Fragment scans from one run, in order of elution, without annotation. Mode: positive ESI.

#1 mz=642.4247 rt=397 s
	123.0437; I=68
	133.0868; I=47
	137.0573; I=47
	184.8873; I=46
	211.0944; I=47
	269.8681; I=56
	413.2625; I=59
	598.3994; I=45
	599.4048; I=48
	642.4266; I=1000

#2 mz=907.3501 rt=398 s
	125.0923; I=5
	194.1624; I=6
	247.1646; I=13
	413.2646; I=7
	515.1938; I=8
	689.2307; I=7
	769.2952; I=12
	886.3869; I=7
	887.3757; I=7
	907.3502; I=1000

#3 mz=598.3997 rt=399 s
	107.9680; I=48
	124.0878; I=102
	125.0976; I=44
	132.1046; I=39
	176.0641; I=44
	377.1900; I=43
	413.2678; I=44
	554.3781; I=133
	596.5955; I=51
	598.3986; I=1000

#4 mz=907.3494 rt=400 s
	119.0865; I=6
	247.1631; I=5
	373.1609; I=5
	650.2143; I=5
	685.4255; I=6
	769.3050; I=9
	886.3716; I=15
	887.3607; I=10
	907.3505; I=1000

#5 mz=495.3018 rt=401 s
	107.9668; I=13
	184.8925; I=16
	413.2739; I=23
	414.2671; I=31
	441.2143; I=38
	495.3011; I=1000

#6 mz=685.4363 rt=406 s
	164.0090; I=16
	193.0801; I=17
	214.9158; I=15
	284.8156; I=24
	497.2784; I=17
	519.2673; I=16
	523.4813; I=14
	553.3334; I=16
	644.4624; I=14
	685.4364; I=1000

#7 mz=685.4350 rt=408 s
	107.9688; I=30
	133.0870; I=36
	165.9271; I=15
	177.1071; I=16
	200.0471; I=17
	269.8678; I=25
	357.1523; I=16
	683.4036; I=18
	685.4359; I=1000

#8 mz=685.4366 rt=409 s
	123.0420; I=14
	167.0541; I=17
	184.8932; I=25
	223.0617; I=15
	237.1172; I=15
	284.8164; I=13
	355.0627; I=13
	519.2634; I=17
	685.4346; I=1000

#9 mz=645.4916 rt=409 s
	176.0700; I=16
	181.0818; I=13
	184.8956; I=14
	269.8637; I=30
	353.1646; I=14
	369.1852; I=13
	642.4403; I=14
	643.3146; I=14
	643.4946; I=29
	645.4923; I=1000

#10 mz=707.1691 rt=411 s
	225.0493; I=46
	301.0589; I=76
	355.0714; I=84
	356.0700; I=76
	357.0703; I=146
	358.0683; I=61
	360.0297; I=52
	361.0292; I=49
	566.5419; I=56
	707.1714; I=1000

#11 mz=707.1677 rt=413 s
	223.0653; I=118
	285.0069; I=70
	299.0615; I=99
	355.0721; I=129
	357.0673; I=129
	359.0285; I=83
	361.0281; I=93
	566.5493; I=100
	567.5499; I=74
	707.1729; I=1000

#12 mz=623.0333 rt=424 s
	331.9549; I=110
	393.9716; I=158
	413.9789; I=138
	415.9715; I=129
	455.9860; I=189
	475.9939; I=146
	477.9908; I=339
	540.0065; I=849
	558.0166; I=339
	623.0320; I=1000

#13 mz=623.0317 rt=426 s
	331.9565; I=122
	393.9710; I=145
	413.9793; I=101
	415.9743; I=88
	455.9895; I=180
	475.9946; I=183
	477.9880; I=268
	540.0055; I=891
	558.0182; I=262
	623.0328; I=1000

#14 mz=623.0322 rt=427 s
	393.9713; I=196
	413.9789; I=135
	415.9750; I=167
	455.9878; I=158
	475.9918; I=204
	477.9906; I=367
	540.0064; I=1000
	541.0083; I=102
	558.0190; I=323
	623.0320; I=955

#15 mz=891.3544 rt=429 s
	209.9442; I=34
	230.1434; I=116
	284.8148; I=40
	309.1336; I=36
	354.8440; I=30
	369.7843; I=34
	891.3538; I=1000

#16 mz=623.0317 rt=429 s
	393.9738; I=144
	413.9801; I=96
	415.9738; I=141
	455.9886; I=150
	475.9931; I=126
	477.9884; I=426
	540.0066; I=1000
	541.0063; I=113
	558.0181; I=351
	623.0329; I=958

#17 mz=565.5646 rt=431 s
	281.2966; I=110
	282.2812; I=942
	283.2863; I=249
	299.3073; I=137
	309.3236; I=158
	310.3125; I=1000
	311.3156; I=260
	318.9183; I=64
	327.3389; I=275
	563.3801; I=58

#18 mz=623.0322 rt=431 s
	331.9558; I=111
	393.9705; I=193
	413.9774; I=107
	455.9893; I=161
	475.9925; I=178
	477.9903; I=351
	540.0068; I=889
	541.0101; I=102
	558.0170; I=311
	623.0320; I=1000

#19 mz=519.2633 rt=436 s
	184.8878; I=20
	197.0868; I=20
	209.0809; I=15
	281.1396; I=16
	517.2715; I=16
	517.3659; I=66
	519.2617; I=1000

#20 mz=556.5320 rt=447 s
	252.2688; I=466
	253.2702; I=115
	268.2628; I=164
	270.2812; I=862
	271.2823; I=154
	288.2904; I=131
	520.5079; I=392
	521.5145; I=122
	538.5186; I=1000
	539.5237; I=389

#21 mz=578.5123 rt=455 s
	107.9671; I=78
	123.0430; I=57
	176.0668; I=146
	197.0804; I=60
	249.1486; I=52
	519.2554; I=74
	576.5026; I=102
	578.5132; I=1000

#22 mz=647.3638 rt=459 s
	107.9690; I=71
	156.9492; I=40
	162.0517; I=36
	184.8884; I=49
	338.2528; I=38
	559.5109; I=51
	578.5110; I=163
	579.5014; I=46
	608.4273; I=47
	647.3654; I=1000

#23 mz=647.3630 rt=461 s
	107.9680; I=15
	137.0548; I=14
	151.0746; I=16
	176.0626; I=17
	184.8884; I=20
	204.9276; I=15
	578.5095; I=83
	592.5242; I=65
	608.4186; I=48
	647.3638; I=1000

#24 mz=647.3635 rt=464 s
	137.0581; I=95
	162.0512; I=40
	271.1190; I=45
	578.5182; I=74
	579.5203; I=49
	592.5277; I=373
	593.5209; I=150
	608.4254; I=174
	609.4265; I=98
	647.3643; I=1000

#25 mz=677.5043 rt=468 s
	123.0411; I=25
	176.0662; I=26
	495.2625; I=49
	551.3347; I=66
	592.5263; I=1000
	593.5305; I=424
	594.5314; I=116
	607.3910; I=60
	663.4459; I=40
	677.4942; I=38

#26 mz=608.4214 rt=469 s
	104.9917; I=11
	107.9671; I=11
	176.0671; I=9
	209.0802; I=9
	211.1029; I=7
	235.1290; I=7
	520.2734; I=13
	565.9095; I=7
	605.4253; I=8
	608.4208; I=1000

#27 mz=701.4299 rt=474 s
	176.0654; I=45
	184.8904; I=38
	228.1484; I=37
	295.1510; I=39
	355.0776; I=49
	645.3673; I=1000
	646.3710; I=530
	647.3745; I=96
	699.5019; I=39
	699.6415; I=43

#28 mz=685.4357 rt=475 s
	606.5475; I=15
	685.4358; I=1000

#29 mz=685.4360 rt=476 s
	606.5462; I=22
	607.5446; I=7
	685.4362; I=1000

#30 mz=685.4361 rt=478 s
	606.5432; I=29
	607.5439; I=9
	685.4357; I=1000

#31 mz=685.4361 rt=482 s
	606.5438; I=74
	607.5533; I=26
	608.5522; I=5
	683.4146; I=6
	685.4357; I=1000

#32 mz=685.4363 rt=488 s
	685.4360; I=1000

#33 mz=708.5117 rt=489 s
	495.2632; I=595
	496.2619; I=136
	551.3261; I=870
	552.3335; I=309
	607.3940; I=1000
	608.3936; I=333
	609.4131; I=94
	663.4518; I=688
	664.4584; I=399
	665.4626; I=84

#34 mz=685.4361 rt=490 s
	685.4357; I=1000

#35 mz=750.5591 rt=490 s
	86.0979; I=462
	88.1134; I=1000
	495.2666; I=111
	551.3295; I=167
	607.3955; I=194
	608.3929; I=91
	663.4518; I=168
	664.4543; I=84
	685.4347; I=474
	686.4399; I=234

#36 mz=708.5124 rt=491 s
	439.2036; I=122
	495.2658; I=923
	496.2769; I=235
	551.3315; I=971
	552.3320; I=594
	607.3893; I=1000
	608.3937; I=535
	663.4531; I=809
	664.4583; I=574
	665.4646; I=167

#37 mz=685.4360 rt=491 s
	685.4362; I=1000

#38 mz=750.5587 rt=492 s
	86.0981; I=433
	88.1131; I=1000
	495.2649; I=157
	551.3212; I=155
	607.3886; I=188
	608.3983; I=73
	663.4517; I=224
	685.4382; I=420
	686.4394; I=128
	687.4446; I=72

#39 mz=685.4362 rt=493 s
	685.4363; I=1000

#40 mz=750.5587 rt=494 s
	86.0973; I=479
	88.1134; I=1000
	89.1158; I=99
	495.2661; I=118
	551.3313; I=168
	607.3936; I=157
	608.3960; I=104
	663.4546; I=163
	685.4387; I=368
	686.4401; I=103

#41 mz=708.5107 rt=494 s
	439.1992; I=89
	495.2693; I=569
	496.2662; I=165
	551.3289; I=1000
	552.3311; I=323
	607.3902; I=749
	608.3929; I=405
	609.3956; I=95
	663.4542; I=654
	664.4595; I=392

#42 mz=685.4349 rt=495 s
	685.4350; I=1000

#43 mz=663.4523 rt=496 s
	439.2018; I=281
	495.2665; I=1000
	496.2673; I=292
	497.2763; I=53
	551.3298; I=649
	552.3350; I=359
	553.3333; I=41
	607.3901; I=436
	608.3903; I=121
	663.4490; I=137

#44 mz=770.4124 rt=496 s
	104.9931; I=14
	685.4357; I=1000
	686.4390; I=513
	687.4409; I=107
	688.4510; I=16

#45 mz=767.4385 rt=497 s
	102.1282; I=243
	103.1321; I=20
	685.4349; I=1000
	686.4380; I=396
	687.4415; I=66
	688.4437; I=10
	703.4524; I=13

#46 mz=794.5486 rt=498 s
	132.1035; I=246
	132.1397; I=233
	495.2646; I=432
	496.2730; I=160
	551.3289; I=703
	552.3311; I=226
	607.3903; I=1000
	608.3954; I=403
	663.4528; I=914
	664.4548; I=435

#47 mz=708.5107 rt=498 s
	439.2088; I=104
	495.2669; I=703
	496.2715; I=234
	551.3262; I=1000
	552.3269; I=291
	607.3909; I=998
	608.3985; I=344
	609.4012; I=123
	663.4525; I=718
	664.4557; I=364

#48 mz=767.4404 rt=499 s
	102.1288; I=239
	103.1313; I=18
	607.3884; I=11
	685.4348; I=1000
	686.4390; I=393
	687.4431; I=93
	688.4470; I=12
	703.4503; I=13

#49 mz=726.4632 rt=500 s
	685.4356; I=1000
	686.4394; I=485
	687.4424; I=113
	688.4465; I=19
	703.4449; I=11

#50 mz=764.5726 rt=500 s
	100.1134; I=26
	101.0707; I=19
	102.1288; I=237
	103.1334; I=28
	104.9927; I=16
	495.2693; I=25
	607.3937; I=19
	685.4360; I=1000
	686.4410; I=262
	687.4357; I=38

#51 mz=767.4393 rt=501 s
	102.1285; I=194
	103.1328; I=13
	685.4369; I=1000
	686.4412; I=389
	687.4395; I=81
	703.4474; I=13

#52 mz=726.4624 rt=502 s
	685.4366; I=1000
	686.4403; I=489
	687.4432; I=121
	688.4473; I=18
	703.4492; I=11

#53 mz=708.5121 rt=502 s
	439.2021; I=75
	495.2665; I=611
	496.2704; I=160
	551.3296; I=854
	552.3311; I=349
	553.3324; I=183
	607.3928; I=1000
	608.3949; I=457
	663.4556; I=685
	664.4602; I=492

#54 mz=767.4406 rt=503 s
	101.0717; I=11
	102.1286; I=253
	103.1326; I=19
	104.9924; I=11
	107.9686; I=12
	685.4370; I=1000
	686.4406; I=388
	687.4432; I=101
	703.4502; I=14
	765.4142; I=11

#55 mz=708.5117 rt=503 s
	495.2642; I=808
	496.2823; I=85
	551.3306; I=741
	552.3344; I=428
	607.3926; I=1000
	608.3967; I=565
	609.4069; I=85
	663.4581; I=855
	664.4562; I=386
	665.4582; I=90

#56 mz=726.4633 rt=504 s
	685.4368; I=1000
	686.4402; I=471
	687.4434; I=120
	688.4462; I=20
	703.4468; I=15

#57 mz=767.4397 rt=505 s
	101.0716; I=17
	102.1286; I=260
	103.1270; I=12
	107.9678; I=12
	108.0809; I=17
	607.3919; I=24
	685.4350; I=1000
	686.4375; I=387
	687.4414; I=113
	703.4491; I=18

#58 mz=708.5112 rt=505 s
	439.2003; I=163
	495.2661; I=688
	496.2687; I=149
	551.3299; I=893
	552.3321; I=365
	607.3929; I=1000
	608.3979; I=389
	663.4509; I=658
	664.4578; I=242
	705.3672; I=68

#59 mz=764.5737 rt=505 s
	100.1130; I=23
	101.0723; I=41
	102.1282; I=477
	103.1325; I=31
	104.9936; I=20
	551.3260; I=19
	685.4366; I=1000
	686.4351; I=238
	687.4399; I=36
	703.4427; I=18

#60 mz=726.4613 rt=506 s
	685.4360; I=1000
	686.4393; I=490
	687.4420; I=121
	688.4457; I=20
	703.4457; I=13

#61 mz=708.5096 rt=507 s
	439.2059; I=146
	495.2629; I=717
	496.2685; I=251
	551.3284; I=1000
	552.3320; I=349
	607.3904; I=962
	608.3974; I=244
	609.3986; I=89
	663.4516; I=708
	664.4573; I=480

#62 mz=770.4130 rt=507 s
	102.1282; I=16
	107.9687; I=12
	110.0616; I=38
	176.0648; I=12
	685.4357; I=1000
	686.4412; I=556
	687.4420; I=107
	688.4420; I=12
	703.4550; I=12
	767.6284; I=16

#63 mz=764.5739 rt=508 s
	102.1285; I=390
	103.1316; I=33
	104.9921; I=23
	551.3282; I=28
	607.3911; I=27
	608.3920; I=24
	685.4341; I=1000
	686.4373; I=316
	687.4460; I=48
	703.4359; I=24

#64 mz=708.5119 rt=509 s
	495.2650; I=789
	496.2682; I=143
	551.3298; I=1000
	552.3404; I=287
	607.3852; I=765
	608.3952; I=364
	609.3996; I=161
	663.4528; I=576
	664.4592; I=302
	665.4607; I=169

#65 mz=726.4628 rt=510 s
	685.4357; I=1000
	686.4388; I=473
	687.4413; I=112
	688.4425; I=15
	703.4465; I=11

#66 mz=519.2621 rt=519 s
	104.9929; I=34
	123.0430; I=54
	162.0534; I=75
	176.0672; I=79
	351.1875; I=35
	352.0282; I=32
	399.1729; I=36
	517.3704; I=53
	519.2626; I=1000

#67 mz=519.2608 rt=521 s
	123.1207; I=37
	176.0657; I=73
	196.9958; I=36
	209.0761; I=29
	239.1282; I=25
	261.1153; I=27
	516.3950; I=32
	517.3717; I=53
	517.4692; I=28
	519.2622; I=1000

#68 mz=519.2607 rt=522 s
	123.0407; I=61
	176.0642; I=103
	196.9972; I=37
	197.0771; I=45
	237.1115; I=43
	369.1818; I=54
	437.1971; I=59
	517.2357; I=38
	517.3731; I=69
	519.2609; I=1000

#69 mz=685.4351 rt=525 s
	685.4347; I=1000

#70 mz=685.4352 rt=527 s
	685.4354; I=1000

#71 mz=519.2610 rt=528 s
	107.9659; I=34
	123.0418; I=44
	154.0601; I=30
	176.0653; I=40
	196.9920; I=28
	259.1282; I=36
	444.3855; I=37
	516.3758; I=33
	517.3695; I=45
	519.2626; I=1000

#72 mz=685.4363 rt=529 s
	685.4355; I=1000

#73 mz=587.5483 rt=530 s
	162.0534; I=57
	176.0676; I=69
	181.0814; I=46
	343.1855; I=54
	562.9240; I=69
	579.9229; I=54
	580.9268; I=52
	585.4468; I=49
	585.5333; I=106
	587.5509; I=1000

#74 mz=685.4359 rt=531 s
	685.4357; I=1000

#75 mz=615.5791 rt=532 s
	123.0418; I=43
	176.0676; I=59
	181.0773; I=22
	196.9935; I=25
	197.0830; I=27
	209.0794; I=25
	271.1133; I=25
	613.3156; I=25
	613.5056; I=21
	615.5805; I=1000

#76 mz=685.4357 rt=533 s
	685.4361; I=1000

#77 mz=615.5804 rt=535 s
	107.9692; I=24
	169.0479; I=19
	176.0662; I=25
	181.0866; I=25
	196.9962; I=23
	197.0814; I=20
	253.1083; I=18
	529.3640; I=19
	612.5359; I=21
	615.5825; I=1000

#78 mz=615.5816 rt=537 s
	123.0428; I=23
	137.0596; I=18
	176.0643; I=28
	197.0033; I=19
	197.0818; I=23
	237.1120; I=18
	239.0841; I=20
	315.1223; I=17
	613.5603; I=30
	615.5789; I=1000

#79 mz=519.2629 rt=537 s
	103.0119; I=30
	176.0656; I=81
	191.0248; I=30
	198.0803; I=32
	209.0770; I=32
	295.1513; I=30
	517.2562; I=29
	517.3185; I=32
	517.3713; I=63
	519.2607; I=1000

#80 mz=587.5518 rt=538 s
	176.0672; I=59
	193.0900; I=46
	223.0975; I=51
	331.9362; I=51
	547.8908; I=57
	565.9159; I=86
	579.9318; I=63
	580.9286; I=74
	585.5308; I=104
	587.5479; I=1000

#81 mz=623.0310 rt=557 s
	107.9688; I=92
	184.8891; I=103
	393.9683; I=130
	455.9878; I=169
	475.9934; I=145
	477.9876; I=217
	540.0064; I=719
	541.0069; I=108
	558.0165; I=267
	623.0308; I=1000

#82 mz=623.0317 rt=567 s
	331.9550; I=121
	393.9702; I=194
	413.9779; I=123
	455.9855; I=183
	475.9939; I=217
	477.9896; I=369
	540.0059; I=1000
	541.0085; I=127
	558.0166; I=307
	623.0317; I=926

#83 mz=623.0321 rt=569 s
	331.9553; I=81
	393.9711; I=180
	413.9769; I=135
	415.9738; I=123
	455.9871; I=151
	475.9928; I=154
	477.9898; I=328
	540.0051; I=839
	558.0186; I=307
	623.0322; I=1000

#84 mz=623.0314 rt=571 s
	393.9711; I=170
	413.9763; I=105
	415.9731; I=135
	455.9880; I=159
	475.9944; I=207
	477.9892; I=381
	540.0067; I=871
	541.0096; I=112
	558.0164; I=320
	623.0322; I=1000

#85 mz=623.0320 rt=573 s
	393.9722; I=205
	413.9782; I=106
	415.9718; I=112
	455.9877; I=159
	475.9941; I=187
	477.9896; I=340
	540.0062; I=910
	541.0101; I=103
	558.0165; I=331
	623.0322; I=1000

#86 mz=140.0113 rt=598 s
	79.0218; I=1000
	95.0083; I=593
	99.0070; I=287
	108.0145; I=356
	118.0161; I=262
	124.9643; I=593
	126.0090; I=262

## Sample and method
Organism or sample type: Bacteroides vulgatus
Instrument: impact HD
Preparation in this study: Anaerobic culture in diluted BHI, 48 h; extraction with 50% methanol-water; UltiMate 3000 UPLC, Kinetex C18 column (50x2.1 mm, 1.7 um), Bruker Maxis Impact Q-TOF, ESI positive mode.
This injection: treatment: reference chemical compound mix; material: bacterial culture; extract: methanol-water (1:1); medium: diluted BHI; strain: ATCC 8482; time: 48 h; setting: anaerobic
Study: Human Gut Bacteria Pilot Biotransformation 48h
